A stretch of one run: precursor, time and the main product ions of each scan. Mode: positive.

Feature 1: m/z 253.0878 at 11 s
59.0601	39%
88.9334	3%
114.9469	3%
116.9624	74%
134.9718	6%
195.0268	100%

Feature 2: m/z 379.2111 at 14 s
149.0166	15%
154.9254	12%
172.9356	9%
196.9342	11%
214.9432	100%
232.9552	6%
256.9536	22%
256.9871	14%
257.9586	4%
258.9479	32%
274.9673	4%
274.9961	8%
276.9548	4%
279.0812	4%
280.0835	10%
318.9691	4%
318.9881	4%

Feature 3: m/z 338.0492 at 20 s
71.0356	21%
73.0327	5%
88.0600	15%
90.0569	4%
105.0869	3%
177.0349	98%
179.0320	100%
230.0307	4%
232.0318	7%
283.0334	5%
285.0344	17%

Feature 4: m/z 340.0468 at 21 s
71.0383	16%
73.0354	7%
88.0643	13%
90.0612	7%
177.0434	34%
179.0398	100%
181.0369	34%
232.0428	5%
234.0409	4%
285.0451	5%
287.0425	11%

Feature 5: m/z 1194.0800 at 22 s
711.0684	48%
713.0701	90%
715.0769	40%
817.0623	57%
819.0588	100%
821.0471	61%
821.0861	41%
823.0524	43%
872.0359	39%
872.0641	63%
874.0828	96%
925.0644	48%
927.0459	41%
927.0717	35%
929.0635	34%
1033.0496	76%
1033.1216	40%
1035.0657	62%
1035.1072	54%
1086.0950	45%
1088.0680	45%
1194.0894	61%

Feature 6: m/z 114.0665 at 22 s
86.0672	11%
97.0664	5%
114.0625	100%

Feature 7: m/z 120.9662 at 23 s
53.0066	2%
61.0418	25%
61.0543	4%
61.0674	18%
79.9888	19%
103.1183	6%
120.9670	100%

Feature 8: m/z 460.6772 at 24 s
112.8952	72%
114.8931	100%
116.8915	61%
136.9420	29%
138.9388	23%
234.9170	23%
262.7527	21%
264.7632	35%
264.9280	25%
280.9001	22%
288.8009	23%
294.8708	24%
296.8717	73%
308.8519	32%
310.8451	29%
320.7172	33%
362.7295	46%
362.9121	18%
378.9347	28%
401.0093	22%
424.9954	20%
460.6731	26%

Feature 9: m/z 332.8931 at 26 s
136.9403	100%
234.9167	66%
332.8933	18%

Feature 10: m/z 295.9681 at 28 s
59.0630	1%
88.0812	1%
93.0369	1%
112.8967	2%
114.8938	3%
136.9428	1%
147.9944	1%
148.0064	1%
149.0246	11%
165.0892	2%
166.0154	6%
184.0210	2%
184.0263	1%
210.0383	5%
214.1346	1%
214.1467	3%
238.0846	2%
279.0944	1%
279.1475	2%
279.1635	1%
279.1835	3%
295.9704	100%

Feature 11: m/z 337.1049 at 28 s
94.9308	2%
96.9206	2%
96.9301	2%
112.8980	5%
114.8949	4%
136.9391	3%
136.9757	3%
138.9367	11%
140.9379	5%
176.8788	5%
178.8804	2%
236.9134	8%
238.9168	7%
254.8621	3%
254.9191	2%
254.9716	8%
254.9845	6%
255.0949	8%
292.8918	7%
292.9023	2%
319.1787	3%
337.1048	100%

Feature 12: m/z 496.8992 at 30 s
136.9405	95%
218.9405	62%
234.9185	71%
272.9391	16%
276.3433	21%
283.1676	11%
300.9493	33%
300.9574	30%
316.9295	100%
317.1057	40%
331.0474	23%
332.8899	29%
336.0304	23%
359.2708	12%
364.0310	30%
364.0496	18%
378.6851	25%
393.0941	6%
421.9287	26%
436.9565	7%
460.9007	7%
461.3189	7%

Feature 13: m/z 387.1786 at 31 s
79.0579	5%
103.0562	3%
105.0703	100%
112.9007	3%
119.0507	8%
121.0635	5%
129.0576	7%
219.2286	4%
269.1971	4%
289.0510	3%
316.2345	10%
327.0904	5%
329.1138	6%
334.2505	4%
351.0633	5%
355.0769	3%
369.2018	5%
387.1738	59%

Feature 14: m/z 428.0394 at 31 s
59.0623	3%
215.1954	2%
221.1069	9%
236.0302	3%
278.0095	4%
278.0290	4%
290.1381	6%
321.9944	3%
322.1573	12%
330.1169	3%
357.2795	7%
368.0001	61%
368.0940	8%
368.1206	4%
369.0020	5%
370.1191	51%
370.3824	3%
391.9600	2%
392.0069	5%
393.2595	2%
393.3127	2%
428.0409	100%

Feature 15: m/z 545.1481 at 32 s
112.8992	3%
136.9772	1%
289.0666	1%
295.9712	1%
320.9388	1%
320.9679	1%
351.1069	1%
380.9436	1%
422.9284	1%
425.1357	3%
440.9236	1%
443.9293	4%
444.9081	1%
446.9264	1%
484.9384	4%
485.0915	4%
485.1327	5%
500.9325	1%
528.3719	2%
545.1468	100%

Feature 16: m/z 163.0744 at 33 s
50.0180	4%
51.0268	8%
53.0429	5%
57.0702	3%
77.0407	68%
103.0183	4%
105.0355	100%
105.0653	4%
107.0711	4%
115.0614	4%
117.0625	4%
117.0715	7%
163.0784	93%

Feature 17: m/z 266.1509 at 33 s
59.0532	1%
149.1013	3%
195.0895	3%
231.1241	7%
249.0763	6%
249.1075	5%
249.1284	5%
249.1476	14%
266.1531	100%

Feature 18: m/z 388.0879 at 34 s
105.0704	16%
106.0744	13%
198.0347	3%
221.0998	3%
221.1139	10%
282.1059	3%
286.1331	4%
300.0678	4%
317.2340	4%
317.2558	4%
322.1201	7%
335.2537	7%
335.2742	3%
340.1204	37%
340.1392	8%
353.1991	6%
353.2408	7%
371.2214	6%
371.2348	10%
371.2648	8%
371.3195	17%
388.0882	100%

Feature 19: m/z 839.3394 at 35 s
425.1340	32%
453.1657	100%
839.3350	11%

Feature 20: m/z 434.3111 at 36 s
59.0631	4%
107.0862	4%
119.0861	40%
120.0894	26%
121.0929	6%
135.0802	17%
136.0839	12%
137.0865	4%
282.1391	5%
283.1429	7%
416.2139	4%
417.2161	100%
434.3092	25%

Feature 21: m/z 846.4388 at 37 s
119.0861	13%
135.0805	4%
281.1382	8%
415.2097	100%
432.2361	43%
846.4351	16%

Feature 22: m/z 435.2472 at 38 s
59.0619	4%
119.0851	23%
120.0894	21%
121.0929	5%
135.0798	10%
136.0837	8%
137.0857	4%
229.0016	3%
282.1411	4%
283.1451	5%
284.1427	4%
418.2188	100%
435.2409	12%

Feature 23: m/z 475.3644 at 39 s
59.0628	24%
100.1128	7%
302.1921	3%
376.2578	79%
415.2890	3%
475.3594	100%

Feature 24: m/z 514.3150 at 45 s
55.0575	1%
83.0870	4%
100.1134	37%
119.0859	16%
135.0808	4%
281.1382	3%
415.2099	28%
454.1599	1%
512.6750	1%
514.3131	100%

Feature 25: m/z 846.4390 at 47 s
119.0862	10%
135.0806	3%
281.1382	6%
415.2098	100%
432.2370	27%
846.4382	10%

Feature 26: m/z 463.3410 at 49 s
120.0886	8%
136.0844	4%
195.0367	11%
233.1987	4%
271.2094	4%
272.2034	4%
349.2398	5%
359.2301	4%
363.2467	5%
391.2869	4%
403.2186	9%
409.3166	11%
417.3473	4%
418.2240	9%
427.3101	5%
427.3492	5%
430.0887	9%
444.9888	5%
445.3284	41%
446.1218	7%
446.3014	8%
463.3377	100%

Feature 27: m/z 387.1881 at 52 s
83.0529	7%
175.0161	23%
176.0169	4%
193.0195	4%
195.0331	6%
227.0474	6%
228.0589	4%
231.0804	12%
257.0616	8%
258.0606	14%
275.0692	10%
283.0117	4%
313.1183	27%
314.1254	92%
314.1671	4%
327.0831	3%
331.1296	58%
369.1856	4%
369.2079	4%
370.1841	100%

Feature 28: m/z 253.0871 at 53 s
59.0638	34%
114.9563	3%
116.9682	70%
134.9801	7%
152.9897	4%
195.0357	100%
253.0903	12%

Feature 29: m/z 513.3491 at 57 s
98.9231	6%
110.9830	4%
185.0117	6%
191.0362	4%
215.0382	6%
217.0183	4%
217.0486	6%
233.0451	14%
237.0865	4%
247.0644	5%
259.0531	5%
319.0849	16%
379.1003	13%
390.9762	9%
392.8892	6%
392.9703	4%
453.1553	70%
453.2002	8%
478.3848	8%
495.3701	8%
496.2444	4%
513.3524	100%

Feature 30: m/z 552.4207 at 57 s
195.0401	8%
210.0391	5%
221.1496	8%
223.1786	14%
295.2193	6%
322.1027	9%
358.0752	47%
371.3150	6%
387.3087	8%
387.3365	5%
403.2805	8%
409.2847	6%
417.2977	6%
454.1815	5%
463.3521	7%
481.3642	22%
499.3775	44%
499.4182	8%
517.3878	100%
535.3868	50%
535.4053	44%
552.4168	44%

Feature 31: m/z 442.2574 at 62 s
83.0842	5%
100.1125	76%
119.0875	9%
129.0497	3%
135.0770	3%
263.1306	63%
279.2410	4%
361.3070	5%
382.2454	4%
389.2485	3%
389.3066	11%
397.1973	43%
406.3372	3%
407.2686	14%
407.3188	4%
407.3369	8%
425.2308	3%
425.2585	7%
425.3269	3%
442.2615	100%

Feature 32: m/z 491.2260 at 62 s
59.0621	100%
146.9799	27%
195.0393	20%
217.2022	17%
241.2179	13%
283.0837	38%
313.2328	20%
371.2152	22%
385.3337	22%
386.9922	22%
387.0200	22%
391.2866	17%
409.2506	23%
409.3719	29%
431.2239	35%
431.2404	41%
432.2242	97%
437.3405	22%
455.3434	36%
473.2624	12%
473.3595	57%
473.3962	37%

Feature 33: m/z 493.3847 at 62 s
59.0623	26%
116.9667	12%
151.0923	14%
195.0347	94%
217.0199	50%
252.0512	17%
308.1172	14%
310.2451	21%
363.1787	24%
364.1686	44%
433.1029	19%
433.1764	23%
434.2962	11%
440.3080	28%
457.3320	11%
457.3501	19%
475.3124	12%
475.3752	20%
476.2871	18%
476.3070	44%
476.3333	19%
493.3820	100%

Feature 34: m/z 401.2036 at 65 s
59.0626	44%
85.0077	1%
88.0783	3%
95.0876	2%
145.0966	2%
203.1777	3%
259.0685	2%
289.0699	3%
296.9607	10%
323.2563	3%
339.9629	3%
340.9759	3%
341.1818	3%
365.3288	5%
366.2411	2%
383.2859	4%
383.3100	4%
383.3461	3%
384.3421	9%
401.1988	100%

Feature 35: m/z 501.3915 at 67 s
59.0621	17%
103.0849	2%
155.0057	4%
160.1155	3%
167.1086	3%
185.1184	3%
207.1327	5%
285.0995	4%
337.2025	17%
360.2495	13%
419.1805	56%
420.3625	10%
441.1032	2%
465.3748	25%
483.3629	8%
484.3594	23%
499.7333	8%
501.3895	100%

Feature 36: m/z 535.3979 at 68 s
119.1002	4%
149.0994	7%
195.0358	21%
256.9586	9%
256.9656	18%
414.9566	35%
453.1566	12%
475.1291	4%
475.1798	8%
494.3289	100%
500.3705	85%
517.3768	13%
517.3875	9%
518.4037	35%
535.3905	62%

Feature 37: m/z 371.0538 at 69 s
59.0622	40%
116.9658	26%
129.0540	10%
195.0352	83%
268.2686	12%
268.9525	3%
310.9844	9%
311.0168	9%
329.0059	9%
353.2811	9%
353.3154	19%
371.0508	100%

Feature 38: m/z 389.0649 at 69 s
116.9677	29%
152.9906	4%
195.0362	100%
371.0553	27%
389.0591	5%

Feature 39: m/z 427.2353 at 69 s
59.0624	51%
100.1115	3%
195.0320	9%
232.9915	28%
323.0189	4%
324.3382	11%
344.9785	10%
366.9785	4%
367.3057	4%
410.3282	6%
427.2375	100%

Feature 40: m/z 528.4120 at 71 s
89.0614	5%
100.1167	4%
133.0864	7%
205.1548	4%
219.1874	6%
273.2491	5%
279.2459	4%
291.2443	5%
333.2859	6%
345.2785	4%
349.3010	8%
351.2587	4%
353.3222	6%
371.2250	15%
387.2544	5%
439.3675	7%
475.3475	10%
475.3781	19%
493.3849	33%
493.4115	12%
511.3840	61%
528.4085	100%

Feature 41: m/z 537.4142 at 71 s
163.1440	19%
195.0344	29%
223.1691	23%
279.1280	14%
365.1504	16%
389.3336	40%
405.2965	22%
419.2935	13%
456.3884	14%
465.3596	14%
466.3748	63%
477.2788	28%
484.3479	24%
484.3882	19%
501.3917	46%
501.4074	36%
502.3895	94%
519.4012	100%
519.4151	24%
520.3730	15%
520.4133	75%
537.4214	30%

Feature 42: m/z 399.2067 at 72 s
107.0848	9%
108.0863	6%
119.0869	24%
119.0988	4%
120.0902	10%
133.0654	6%
134.0676	5%
135.0810	18%
136.0840	8%
137.0854	9%
149.0227	5%
199.0719	14%
208.1044	7%
256.9626	23%
263.1208	4%
264.1288	13%
265.1335	17%
274.9796	4%
299.1590	35%
317.1086	5%
338.9659	27%
399.2054	100%

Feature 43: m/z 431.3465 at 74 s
59.0634	59%
116.9678	7%
134.9798	5%
195.0374	24%
237.0812	33%
387.2538	3%
413.3450	3%
414.3103	4%
431.3497	100%

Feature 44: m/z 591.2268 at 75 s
116.9677	9%
195.0360	100%
397.2896	7%
531.1868	4%
531.3365	6%
532.2430	15%
573.4497	3%
591.2296	15%

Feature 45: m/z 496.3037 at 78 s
55.0572	4%
83.0881	18%
100.1127	100%
104.1086	11%
105.1086	8%
119.0871	10%
177.1170	7%
184.0737	33%
185.0766	17%
186.0708	5%
186.0844	6%
199.1094	6%
263.1272	25%
278.1741	5%
283.1756	20%
397.1969	43%
397.2254	9%
443.3510	6%
461.3592	13%
478.3189	20%
478.3372	9%
479.3747	10%

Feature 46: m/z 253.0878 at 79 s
59.0630	33%
116.9680	68%
134.9771	6%
195.0355	100%
253.0904	10%

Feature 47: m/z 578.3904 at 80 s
184.0733	16%
502.3287	6%
520.3381	100%
578.3880	13%

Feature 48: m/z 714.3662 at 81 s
184.0735	10%
502.3318	7%
520.3383	100%
714.3665	13%

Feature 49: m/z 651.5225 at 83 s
59.0633	12%
104.1082	3%
195.0420	4%
253.0959	1%
279.2223	2%
457.3034	10%
483.2370	5%
507.2470	4%
535.2711	4%
542.3160	3%
566.3096	23%
569.2476	5%
612.3415	4%
633.3901	8%
640.2975	3%
651.5270	100%

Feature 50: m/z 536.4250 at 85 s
133.0974	4%
161.1320	5%
265.2104	5%
269.1910	5%
279.2386	4%
281.0548	8%
333.2704	5%
369.2799	4%
387.2829	8%
403.2873	8%
405.2764	5%
405.3029	6%
419.3064	6%
447.3584	15%
465.3664	29%
483.3617	6%
483.3830	20%
501.3900	100%
503.1124	6%
519.3717	5%
519.4072	48%
536.4182	12%

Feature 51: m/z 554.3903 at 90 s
184.0728	45%
478.3244	4%
496.3376	100%
519.4023	7%
537.4132	5%
554.3893	15%

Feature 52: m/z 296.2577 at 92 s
88.0766	14%
116.9694	28%
117.9679	7%
121.0291	7%
149.0243	93%
166.0080	19%
166.0275	6%
184.0208	28%
195.0368	21%
196.0391	26%
197.0423	11%
205.0851	9%
205.1090	8%
236.1914	7%
237.0786	8%
238.0893	22%
240.0874	19%
253.0856	5%
279.1623	23%
279.1811	23%
279.2306	10%
296.2583	100%

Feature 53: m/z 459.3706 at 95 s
89.0609	3%
121.0654	6%
133.0858	7%
165.0908	5%
166.0952	3%
248.2094	4%
292.2346	6%
315.1787	22%
316.1821	32%
336.2601	3%
442.3227	100%

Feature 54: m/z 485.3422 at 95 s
59.0630	60%
59.0716	10%
112.1181	3%
121.0595	25%
133.0851	19%
165.0861	13%
180.0929	18%
195.0372	14%
247.2079	41%
359.2136	56%
425.1508	100%
432.3434	10%
432.3674	48%
450.3674	59%
450.3812	14%
467.3830	35%
468.3629	7%
468.3843	21%

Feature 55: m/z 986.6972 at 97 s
459.2480	7%
496.3373	6%
518.3181	100%
986.7006	23%

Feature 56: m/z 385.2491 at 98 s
59.0629	100%
185.1262	3%
368.3017	4%
368.3905	3%
368.4149	3%
385.2477	81%

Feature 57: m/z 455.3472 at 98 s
57.0449	1%
59.0617	30%
86.1135	1%
139.1236	2%
283.2755	3%
313.2539	2%
313.2726	8%
314.2749	33%
395.3464	2%
402.3448	8%
420.3627	2%
455.3494	100%

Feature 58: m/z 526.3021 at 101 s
83.1104	3%
104.1100	17%
133.0870	29%
136.9359	9%
184.0755	19%
203.0040	3%
204.1599	3%
262.0805	6%
262.0919	3%
327.1980	87%
385.2780	7%
459.2415	37%
459.2804	16%
473.3341	24%
475.2351	24%
483.2464	21%
483.2650	4%
491.3872	8%
509.3783	8%
509.4080	38%
518.3195	62%
526.2958	100%

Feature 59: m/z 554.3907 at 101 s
104.1079	4%
184.0733	17%
478.3272	10%
496.3371	100%
554.3907	10%

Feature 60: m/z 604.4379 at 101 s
133.0846	4%
177.1132	2%
184.0711	6%
261.2187	3%
305.2477	4%
349.2812	2%
447.2584	4%
507.3239	2%
528.3475	3%
544.3328	2%
546.3510	63%
587.4141	27%
604.4348	100%

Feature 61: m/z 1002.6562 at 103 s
184.0730	1%
184.0858	1%
459.2325	2%
459.2538	1%
478.3188	1%
478.3345	1%
496.3385	12%
497.3431	1%
510.3459	2%
518.3230	12%
519.3087	1%
522.3627	1%
534.2841	6%
534.3195	1%
536.2977	1%
614.4418	7%
754.9853	2%
991.6718	22%
992.6370	1%
992.6802	1%
999.4324	3%
1002.6545	100%

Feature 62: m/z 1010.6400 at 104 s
104.1101	2%
459.2458	3%
496.3310	2%
496.3499	3%
497.3433	1%
510.3537	2%
518.3196	36%
519.3286	3%
522.3577	1%
534.2969	2%
536.3005	2%
544.3320	1%
544.3452	1%
544.3693	1%
712.3240	1%
762.9780	4%
926.4904	3%
991.6670	2%
1007.3401	1%
1007.3917	1%
1010.6454	100%

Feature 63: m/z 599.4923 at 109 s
59.0633	11%
116.9678	2%
175.1413	1%
184.0640	1%
195.0375	6%
217.0248	1%
237.0821	5%
405.1821	1%
421.3528	1%
526.1970	4%
528.4273	2%
539.2092	2%
541.3530	2%
544.3318	2%
564.4808	2%
581.4793	3%
582.1615	2%
582.2312	2%
582.2566	4%
582.4536	2%
590.8918	1%
599.4939	100%

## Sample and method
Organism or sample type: Homo sapiens
Material: fasted plasma
Method: positive mode QTOF
Clinical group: bipolar disorder (type I)
Data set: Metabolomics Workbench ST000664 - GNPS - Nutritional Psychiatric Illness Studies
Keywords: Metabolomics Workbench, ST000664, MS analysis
